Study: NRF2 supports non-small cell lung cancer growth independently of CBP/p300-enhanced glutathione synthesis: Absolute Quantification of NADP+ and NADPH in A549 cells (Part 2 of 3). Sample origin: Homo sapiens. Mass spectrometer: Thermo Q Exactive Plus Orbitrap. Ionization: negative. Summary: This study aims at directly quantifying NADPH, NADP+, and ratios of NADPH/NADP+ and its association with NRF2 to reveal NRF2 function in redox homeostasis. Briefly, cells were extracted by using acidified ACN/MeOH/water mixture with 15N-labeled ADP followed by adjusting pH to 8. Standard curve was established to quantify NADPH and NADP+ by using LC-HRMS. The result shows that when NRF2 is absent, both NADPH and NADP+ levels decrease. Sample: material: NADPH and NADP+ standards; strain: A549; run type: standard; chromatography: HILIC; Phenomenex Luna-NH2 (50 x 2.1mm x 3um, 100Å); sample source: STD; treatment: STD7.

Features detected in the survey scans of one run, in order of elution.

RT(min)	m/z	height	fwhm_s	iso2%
7.93	94.981	1.1e6	2	-
7.93	73.030	4.1e5	4	-
7.94	142.020	1.6e6	2	-
7.94	76.970	3.2e5	2	-
7.95	172.950	7.1e4	5	-
7.96	217.027	3.1e4	6	-
7.97	61.988	9.3e5	4	-
7.97	141.000	3.2e4	4	-
7.97	94.981	1.1e6	4	-
7.97	216.983	4.0e4	6	-
8.01	156.944	1.0e6	2	-
8.01	175.043	9.9e5	7	-
8.01	141.012	3.3e5	9	-
8.01	172.966	5.8e4	10	-
8.02	73.030	4.2e5	4	-
8.02	155.002	3.9e5	6	-
8.02	202.030	2.8e4	8	-
8.04	132.982	4.6e5	7	-
8.04	76.970	3.1e5	4	-
8.04	332.982	4.4e4	24	-
8.04	94.981	1.1e6	2	-
8.04	61.988	9.6e5	2	-
8.05	216.982	3.6e4	6	-
8.05	156.944	1.0e6	3	-
8.05	141.012	3.1e5	5	-
8.05	154.941	1.3e5	16	-
8.06	143.021	3.2e5	5	-
8.06	172.951	8.3e4	11	-
8.07	141.012	2.9e5	11	-
8.08	73.030	4.3e5	3	-
8.08	76.970	3.2e5	3	-
8.08	217.023	3.6e4	14	-
8.09	94.981	1.1e6	4	-
8.09	132.982	4.3e5	2	-
8.09	172.951	7.9e4	9	-
8.09	474.844	2.8e4	1	-
8.11	156.944	1.0e6	2	-
8.11	154.956	7.4e4	2	-
8.11	243.368	2.7e4	11	-
8.12	216.982	4.0e4	6	-
8.12	76.970	3.2e5	2	-
8.13	61.988	9.7e5	3	-
8.13	175.043	9.4e5	5	-
8.14	89.025	1.5e5	20	-
8.14	155.947	1.5e6	2	-
8.14	132.982	4.3e5	2	-
8.16	94.981	1.0e6	4	-
8.17	156.944	1.0e6	3	-
8.17	175.043	9.3e5	4	-
8.17	299.013	3.0e4	7	-
8.17	96.977	1.6e5	2	-
8.18	142.020	1.6e6	2	-
8.18	60.020	3.8e4	3	-
8.18	141.034	2.8e4	8	-
8.19	155.947	1.5e6	2	-
8.19	172.966	6.8e4	15	-
8.20	141.030	3.2e4	3	-
8.21	132.982	4.7e5	4	-
8.22	156.944	1.0e6	2	-
8.22	61.988	1.0e6	2	-
8.22	73.030	4.3e5	5	-
8.22	614.986	5.0e4	42	-
8.24	155.947	1.6e6	5	-
8.24	175.043	9.6e5	7	-
8.24	132.982	4.6e5	3	-
8.24	143.021	3.2e5	9	-
8.25	94.981	1.1e6	7	-
8.25	141.012	3.1e5	10	-
8.25	157.951	2.6e4	23	-
8.25	76.970	3.0e5	3	-
8.25	172.952	7.3e4	5	-
8.27	89.025	1.5e5	46	-
8.27	155.951	3.0e4	4	-
8.29	142.020	1.5e6	3	-
8.29	141.013	3.1e5	3	-
8.29	216.983	4.6e4	11	-
8.31	155.947	1.5e6	2	-
8.31	60.020	3.5e4	3	-
8.32	73.030	4.1e5	2	-
8.32	60.018	9.0e4	15	-
8.34	94.981	1.1e6	3	-
8.34	73.030	3.9e5	2	-
8.35	61.988	9.9e5	9	-
8.35	76.970	3.0e5	7	-
8.35	68.996	1.2e5	48	-
8.35	172.952	7.2e4	2	-
8.35	410.585	4.3e4	3	-
8.35	562.960	2.9e4	5	-
8.36	156.944	9.7e5	1	-
8.36	175.043	9.3e5	3	-
8.37	375.996	1.4e5	373	-
8.37	132.982	4.6e5	5	-
8.37	73.030	3.9e5	2	-
8.38	94.981	1.0e6	3	-
8.39	216.979	3.8e4	2	-
8.39	73.030	4.3e5	5	-
8.39	141.012	3.1e5	6	-
8.42	61.988	9.5e5	3	-
8.42	173.962	3.0e4	10	-
8.42	217.027	3.1e4	12	-
